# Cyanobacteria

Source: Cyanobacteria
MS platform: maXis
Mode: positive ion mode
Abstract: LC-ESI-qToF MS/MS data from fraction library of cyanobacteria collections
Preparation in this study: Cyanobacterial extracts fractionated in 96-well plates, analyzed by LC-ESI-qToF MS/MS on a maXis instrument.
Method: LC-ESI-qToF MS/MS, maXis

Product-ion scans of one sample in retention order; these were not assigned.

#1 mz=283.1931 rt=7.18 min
Big peaks [>50%]: [105.0686; 123.1148; 125.1055; 133.1018; 141.0690; 158.1084; 161.1353; 162.9515; 170.8743; 173.0925; 217.1922; 230.1998; 244.1139; 245.1098; 258.0909; 267.1424; 281.2440]
Mid-size peaks [15-50%]: [281.1922]

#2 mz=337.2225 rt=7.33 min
Big peaks [>50%]: [263.1614]
Mid-size peaks [15-50%]: [222.1576; 319.2227]
Small peaks [<15%]: [110.0342; 121.0617; 123.0429; 138.0635; 153.1339; 163.1082; 167.0650; 170.9602; 172.8203; 179.0678; 179.1032; 180.1104; 193.1201; 223.1619; 224.1296; 233.1796; 234.1190; 237.1461; 239.1586; 240.1709; 249.1467; 250.2206; 251.1633; 262.1608; 264.1644; 265.1671; 278.1889; 280.1605; 290.1807; 303.2290; 303.6796; 317.1663; 320.2293]

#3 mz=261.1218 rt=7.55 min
Big peaks [>50%]: [259.2045]
Mid-size peaks [15-50%]: [107.0846; 135.1111; 143.0834; 175.1468; 177.1678; 185.1336; 189.1619; 241.2031; 259.1125; 259.2855]
Small peaks [<15%]: [107.0501; 110.0688; 110.1419; 121.0983; 122.9557; 130.0794; 133.1003; 135.0787; 136.0819; 137.0936; 137.1332; 144.8231; 145.1274; 147.1200; 155.0654; 158.1182; 159.0755; 159.1164; 162.1344; 177.9403; 178.1713; 189.1266; 192.1130; 215.1888; 216.1756]

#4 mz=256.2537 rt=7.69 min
Big peaks [>50%]: [102.0893; 144.1368; 214.0961]
Mid-size peaks [15-50%]: [95.0845; 96.1020; 100.0749; 131.1029; 151.0920; 151.1091; 159.1134; 170.0041; 177.1625; 184.2088; 186.0228; 186.9222; 189.1296; 195.9550; 197.1127; 200.1950; 201.9190; 207.0981; 213.9260; 215.1852; 224.1416; 238.1197; 247.1516]

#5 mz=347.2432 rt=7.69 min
Big peaks [>50%]: [131.0869; 155.0780; 167.0797; 183.1678; 186.9195; 191.0996; 225.9984; 234.1141; 263.1796; 282.8984; 286.3158; 305.2525; 327.2099; 345.1517]

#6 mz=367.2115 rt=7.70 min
Big peaks [>50%]: [83.9570; 113.0704; 131.0824; 136.1193; 149.0176; 220.1850; 297.9848; 304.2312; 325.2130; 325.2547; 326.2172; 330.2803; 343.2247; 351.2302; 365.1317]
Mid-size peaks [15-50%]: [344.2301]

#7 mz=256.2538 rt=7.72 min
Big peaks [>50%]: [91.0532; 247.1671]
Mid-size peaks [15-50%]: [98.1020; 102.0920; 105.0685; 133.0923; 139.1118; 141.0855; 144.1375; 145.0963; 156.0920; 159.1133; 172.9720; 176.1558; 181.0811; 185.8924; 187.0581; 190.0913; 195.9137; 196.2503; 200.9727; 204.1390; 209.1735; 213.9200; 216.9488; 220.1524; 228.2294; 235.1045; 236.9362; 242.9586; 254.1610; 254.2565]

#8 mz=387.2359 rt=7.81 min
Big peaks [>50%]: [217.1194; 258.1576; 299.1611]
Mid-size peaks [15-50%]: [73.9285; 131.0847; 194.1320; 219.0969; 219.1322; 229.1556; 257.1456; 259.1567; 261.1402; 265.1299; 268.0247; 269.1433; 273.1474; 275.1624; 287.1638; 298.1499; 300.1636; 369.2385; 370.2401; 371.1242; 385.1426; 385.2404]
Small peaks [<15%]: [135.0807; 159.1159; 177.1293; 178.0957; 191.8817; 201.0886; 301.1699; 315.1320; 316.1653; 359.2224; 385.2991]

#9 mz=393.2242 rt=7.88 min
Big peaks [>50%]: [113.1294; 143.8858; 149.0246; 187.0439; 188.0744; 194.0013; 213.0998; 216.9573; 232.0903; 233.0037; 271.1541; 274.9024; 280.9300; 281.1101; 290.2480; 308.1384; 312.1921; 315.2267; 316.1991; 317.1941; 319.2956; 326.1483; 332.2173; 337.2157; 349.2520; 365.1673; 390.2630; 391.1685; 391.2531]

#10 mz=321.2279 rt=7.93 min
Big peaks [>50%]: [319.1414; 319.2259]
Mid-size peaks [15-50%]: [108.1319; 121.0963; 144.0963; 149.0177; 179.1052; 179.1851; 192.8781; 195.0926; 219.1735; 236.8686; 242.9496; 243.1109; 263.9260; 266.1840; 279.1890; 281.1908; 287.1584; 291.1206; 295.8728; 305.2493; 319.1878; 319.3177]

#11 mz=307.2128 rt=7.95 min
Big peaks [>50%]: [259.2410; 305.1585]
Mid-size peaks [15-50%]: [123.1103; 149.0223; 163.1499; 178.0944; 191.0967; 209.1533; 233.1558; 241.1536; 260.2426; 305.2451]
Small peaks [<15%]: [135.1180; 150.0199; 170.1152; 173.1316; 175.1562; 177.1608; 190.0885; 193.1902; 234.1595; 237.1195; 238.1071; 266.1869; 267.1845; 272.8774; 277.2270; 289.1858]

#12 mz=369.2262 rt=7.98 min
Big peaks [>50%]: [107.0872; 214.0830; 293.2154; 327.2285; 337.2416; 367.2244]
Mid-size peaks [15-50%]: [102.1257; 181.1185; 194.1040; 238.2238; 253.2259; 283.1760; 289.1780; 304.2517; 307.2267; 308.2355; 309.2635; 328.2380; 329.2429; 331.2137; 347.1470]

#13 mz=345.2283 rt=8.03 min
Big peaks [>50%]: [90.0400; 93.0711; 117.0701; 131.1093; 151.1086; 159.1154; 172.1185; 173.1234; 184.1164; 185.0898; 185.1277; 187.1094; 203.1446; 205.1605; 209.1270; 217.1638; 231.1361; 247.1634; 272.2132; 283.2000; 284.2077; 287.2012; 297.2219; 301.2197; 318.2188; 325.1819; 327.2065; 343.2231]
Mid-size peaks [15-50%]: [123.0835; 133.0876; 163.1467; 177.1287; 236.9750; 255.2052; 264.1675; 329.2468]

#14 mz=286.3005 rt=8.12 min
Big peaks [>50%]: [116.1115; 144.1074; 159.1201; 172.1217; 203.9021; 211.1342; 242.1022; 245.0183; 267.2061; 269.2952; 284.1266; 284.2473; 284.2929; 284.3279]

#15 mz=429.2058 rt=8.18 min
Big peaks [>50%]: [105.0701; 226.9484; 322.2633; 363.4493; 427.2388; 427.3186]
Mid-size peaks [15-50%]: [90.9769; 209.8927; 217.1090; 225.1455; 247.0783; 315.1469; 322.8136; 347.1751; 367.2833; 368.1457; 379.2160; 413.1896; 413.3826; 427.2018; 427.2831]

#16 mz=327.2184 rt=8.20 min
Big peaks [>50%]: [251.1425]
Mid-size peaks [15-50%]: [105.0683]
Small peaks [<15%]: [103.0524; 144.0859; 145.0669; 147.0775; 157.0634; 157.1033; 159.1151; 162.1363; 165.1630; 169.1248; 173.0916; 183.0968; 191.0849; 204.1580; 208.1235; 218.1130; 236.1237; 251.2181; 252.1425; 255.1156; 265.3196; 266.9167; 285.2736; 285.3018; 286.3101; 303.8653; 325.2086; 325.2683]

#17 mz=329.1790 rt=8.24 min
Big peaks [>50%]: [251.1426]
Mid-size peaks [15-50%]: [105.0702; 252.1458; 286.3120]
Small peaks [<15%]: [97.9677; 131.0818; 141.9609; 177.1629; 178.0725; 183.1240; 191.0878; 192.0885; 197.1258; 197.9817; 200.8705; 204.0927; 205.1915; 207.0743; 208.9340; 217.1004; 221.0944; 223.1110; 236.1177; 249.2232; 253.1426; 258.1058; 269.1485; 287.3205; 327.1077; 327.2289; 327.3193]

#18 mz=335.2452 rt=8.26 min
Big peaks [>50%]: [193.0539; 235.1217; 253.1836; 258.2741; 265.9496; 286.2637; 326.1399; 333.1650; 333.1967; 333.2456]
Mid-size peaks [15-50%]: [168.0783; 200.9507; 239.1974; 251.1076; 296.2990; 333.2759; 333.3014]

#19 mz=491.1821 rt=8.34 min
Big peaks [>50%]: [355.1111; 444.1848]
Mid-size peaks [15-50%]: [356.1139; 428.2088; 445.1860]
Small peaks [<15%]: [133.0851; 139.1136; 190.9915; 200.9465; 207.0971; 229.0469; 231.1357; 233.1579; 239.1483; 244.1284; 259.1074; 264.8208; 270.9732; 281.0493; 288.9271; 299.9171; 327.9323; 329.8558; 351.2435; 356.9124; 403.2143; 415.1934; 415.2704; 420.6730; 429.2158; 459.9081; 460.2923; 464.1254; 474.2545; 489.3144; 489.5121]

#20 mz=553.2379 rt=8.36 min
Big peaks [>50%]: [551.3476]
Mid-size peaks [15-50%]: [106.0741; 109.1019; 137.0932; 207.0714; 226.9527; 230.0117; 235.0975; 266.0820; 279.1543; 365.1853; 396.2283; 413.1847; 467.1695; 485.1063; 491.3013; 492.5503; 505.1456; 533.2549; 550.3318; 550.3729; 550.6306; 551.4434]
Small peaks [<15%]: [256.9626; 262.9267; 280.8892; 303.1341; 326.1115; 418.2359; 420.9057; 489.2569; 508.7657; 510.3244; 527.9973; 531.7259; 542.8788]

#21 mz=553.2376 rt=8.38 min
Big peaks [>50%]: [551.3510]
Mid-size peaks [15-50%]: [120.0949; 183.1723; 189.0877; 203.1358; 204.1069; 213.0760; 219.1400; 230.9270; 281.9240; 283.2018; 287.1165; 320.1736; 369.1737; 371.2336; 389.1659; 395.2031; 419.1764; 424.2969; 444.7996; 468.8919; 470.2027; 509.3359; 509.3718; 515.2405; 549.8698; 551.6443]
Small peaks [<15%]: [550.6259]

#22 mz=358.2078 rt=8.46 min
Big peaks [>50%]: [178.0669; 326.1925]
Mid-size peaks [15-50%]: [148.8373; 153.0588; 179.0765; 258.1361; 316.9773; 327.2008; 355.2739]
Small peaks [<15%]: [54.9592; 114.0411; 119.0983; 120.0819; 129.0485; 143.0727; 144.1267; 145.0886; 152.0558; 156.1373; 163.0551; 166.0646; 180.0644; 189.0960; 204.0900; 220.9312; 222.9328; 244.1168; 259.1107; 259.1339; 271.1797; 288.9234; 293.2043; 324.1884; 355.2455; 356.2100; 356.2799]

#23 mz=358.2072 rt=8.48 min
Big peaks [>50%]: [178.0683; 326.1934]
Mid-size peaks [15-50%]: [97.0245; 129.0665; 138.0384; 152.0467; 157.9901; 159.1101; 163.9098; 164.0423; 169.1016; 179.0737; 180.0669; 181.0750; 215.0616; 218.0955; 221.9384; 223.1288; 232.1095; 241.2145; 278.9681; 281.0826; 283.0443; 283.1180; 284.2978; 287.8823; 300.8793; 301.1279; 315.8161; 327.2049; 328.2033; 355.2790; 356.1609; 356.2390; 356.2793; 356.3600]

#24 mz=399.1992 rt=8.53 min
Big peaks [>50%]: [151.0730; 156.1414; 210.0933; 243.0701; 286.1557]
Mid-size peaks [15-50%]: [129.9880; 190.1697; 218.1597; 227.1831; 244.0707; 246.0656; 258.1572; 259.1720; 271.1256; 287.1589; 300.1396; 300.8994; 310.3229; 311.1789; 315.0733; 323.2567; 332.9488; 333.2756; 340.1483; 343.2220; 344.2280; 378.2358; 391.7524; 397.2149; 397.2538; 397.3493]

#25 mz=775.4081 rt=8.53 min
Big peaks [>50%]: [399.2110]
Mid-size peaks [15-50%]: [400.2117]
Small peaks [<15%]: [156.1370; 243.0671; 401.2073; 771.4865]

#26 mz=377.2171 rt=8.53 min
Big peaks [>50%]: [156.1371]
Small peaks [<15%]: [54.9723; 149.0203; 151.0763; 157.1473; 158.1349; 158.9632; 252.1238; 260.8844; 296.2234; 301.1375; 302.1365; 335.9109; 336.0057; 338.2418; 375.1230; 375.2555]

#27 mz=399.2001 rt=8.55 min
Big peaks [>50%]: [156.1360]

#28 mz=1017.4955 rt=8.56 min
Big peaks [>50%]: [399.2099]
Mid-size peaks [15-50%]: [400.2133]
Small peaks [<15%]: [226.9511; 243.0750; 399.3280; 400.0988; 401.2098; 402.2094; 640.2955]

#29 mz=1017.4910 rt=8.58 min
Big peaks [>50%]: [399.2083]
Mid-size peaks [15-50%]: [400.2149; 401.2069]
Small peaks [<15%]: [163.0470; 165.1449; 193.0454; 216.9211; 226.9512; 339.1390; 353.0539; 398.9971; 401.9319; 439.7810; 445.9745; 462.1931; 474.9255; 515.2304; 517.1519; 537.9089; 602.4872; 623.2803; 634.8994; 635.8774; 643.3053; 732.9468; 736.3759; 746.0528; 795.3900; 810.8413; 824.2689; 953.8926; 958.7540]

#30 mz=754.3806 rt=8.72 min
Big peaks [>50%]: [191.1419; 564.2604]
Mid-size peaks [15-50%]: [117.0935; 136.0837; 149.0143; 158.9657; 163.1528; 176.0467; 226.9498; 237.1122; 251.1518; 275.1027; 285.1504; 295.1595; 308.9646; 326.8842; 341.2166; 347.8790; 353.1851; 353.2487; 364.7820; 372.8644; 375.1434; 389.7624; 401.8206; 412.1979; 413.1843; 565.2777; 566.2725; 567.2933; 574.6204; 590.7788; 663.7962; 666.2850; 684.3735; 752.4863]

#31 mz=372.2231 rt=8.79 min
Big peaks [>50%]: [178.0685; 179.0757; 340.2094]
Mid-size peaks [15-50%]: [97.0111; 152.0538; 163.0429; 164.0538; 341.2108]
Small peaks [<15%]: [72.0142; 98.0170; 99.0283; 100.0188; 115.0549; 124.0235; 134.0166; 138.0362; 142.1270; 146.0971; 153.0605; 154.0686; 161.1322; 166.0673; 167.0791; 168.0812; 180.0749; 181.0824; 192.0888; 204.0801; 260.1497; 273.1496; 288.1326; 295.1909; 302.2093; 330.1882; 342.2142; 370.2057]

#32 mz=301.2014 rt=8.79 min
Big peaks [>50%]: [131.1047; 137.1306; 166.1647; 211.2039; 212.2028; 214.0562; 230.1508; 233.1217; 240.2426; 247.1726; 257.2471; 259.2498; 261.9051; 267.0895; 290.1662]
Mid-size peaks [15-50%]: [258.2496]

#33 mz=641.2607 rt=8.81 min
Big peaks [>50%]: [639.4109]
Mid-size peaks [15-50%]: [209.1268; 242.9205; 311.3025; 631.4208]
Small peaks [<15%]: [111.0414; 113.0974; 162.0529; 189.9014; 218.9162; 226.9476; 297.1152; 297.2243; 304.9662; 315.1659; 324.3030; 331.2175; 370.2107; 400.2408; 401.1433; 414.1927; 421.1835; 425.2157; 437.1898; 505.2352; 515.2181; 519.2458; 522.2429; 555.3101; 616.0646; 620.3669; 627.4568; 637.3937; 639.3454]

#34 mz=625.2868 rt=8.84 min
Big peaks [>50%]: [226.9526; 228.1954; 623.3754]
Mid-size peaks [15-50%]: [134.9972; 199.0919; 202.9656; 220.9375; 243.1158; 271.0910; 275.1689; 288.9183; 293.0847; 304.9416; 305.1849; 349.1580; 350.8742; 350.9003; 408.9242; 423.2152; 424.8830; 445.3577; 516.3293; 537.2599; 584.2822; 595.3635; 605.7259; 623.3111]

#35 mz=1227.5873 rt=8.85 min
Big peaks [>50%]: [625.3080; 626.3112]
Mid-size peaks [15-50%]: [627.3123]
Small peaks [<15%]: [165.1247; 226.9573; 338.0776; 379.1192; 409.1495; 441.2476; 458.3048; 505.1766; 599.9704; 618.6103; 621.4197; 623.2684; 625.4080; 626.1990; 627.4314; 628.3155; 704.3776; 875.3410; 1020.7246; 1092.1182; 1187.7760]

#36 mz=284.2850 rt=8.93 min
Big peaks [>50%]: [102.0898; 140.1060; 200.1185; 239.0402; 282.2821]
Mid-size peaks [15-50%]: [109.1125; 116.1097; 121.1047; 145.1042; 167.1462; 172.1665; 213.1868; 214.8986; 220.8611; 223.1084; 228.2320; 265.2554; 279.1781]

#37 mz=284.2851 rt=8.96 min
Big peaks [>50%]: [58.0842; 88.0739; 102.0902; 114.0923; 130.1223; 165.1634; 172.1710; 180.1821; 181.0807; 193.0655; 220.0309; 225.2177; 242.0719; 242.1740; 245.0781; 256.8929; 261.0687; 261.9729; 282.7772]
Mid-size peaks [15-50%]: [116.1053]

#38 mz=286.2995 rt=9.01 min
Big peaks [>50%]: [284.2957; 284.3281]
Mid-size peaks [15-50%]: [121.1134; 172.1377; 174.9005; 207.1404; 213.9573; 219.9894; 220.9502; 233.1522; 245.1278; 245.9135; 249.1318; 263.1303]

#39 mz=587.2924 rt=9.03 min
Big peaks [>50%]: [339.1347]
Mid-size peaks [15-50%]: [340.1394; 428.2087]
Small peaks [<15%]: [122.0987; 133.9775; 151.0729; 152.0739; 218.9429; 251.0767; 255.2115; 272.0786; 272.1705; 306.8877; 315.1909; 319.8501; 320.1562; 352.1769; 357.1460; 358.1621; 377.1631; 414.1752; 415.2020; 425.1988; 429.2153; 429.2633; 431.2115; 444.2002; 495.7491; 509.2781; 518.8066; 520.8073; 529.2664; 551.3419; 554.3779; 555.4232; 584.3505]

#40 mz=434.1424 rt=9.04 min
Big peaks [>50%]: [225.0704; 240.9986; 259.0122; 260.0214; 271.0047; 415.2669]
Mid-size peaks [15-50%]: [143.9883; 161.9973; 171.9889; 177.9692; 199.0361; 204.0361; 204.0873; 207.9459; 211.0479; 214.9709; 219.9658; 223.0455; 225.9857; 227.9614; 239.9834; 243.0886; 253.1557; 261.0203; 262.0050; 281.0296; 320.0529; 322.0675; 336.0739; 350.0750; 399.2886; 400.1042; 403.1230; 406.2132; 431.2074; 432.2658]
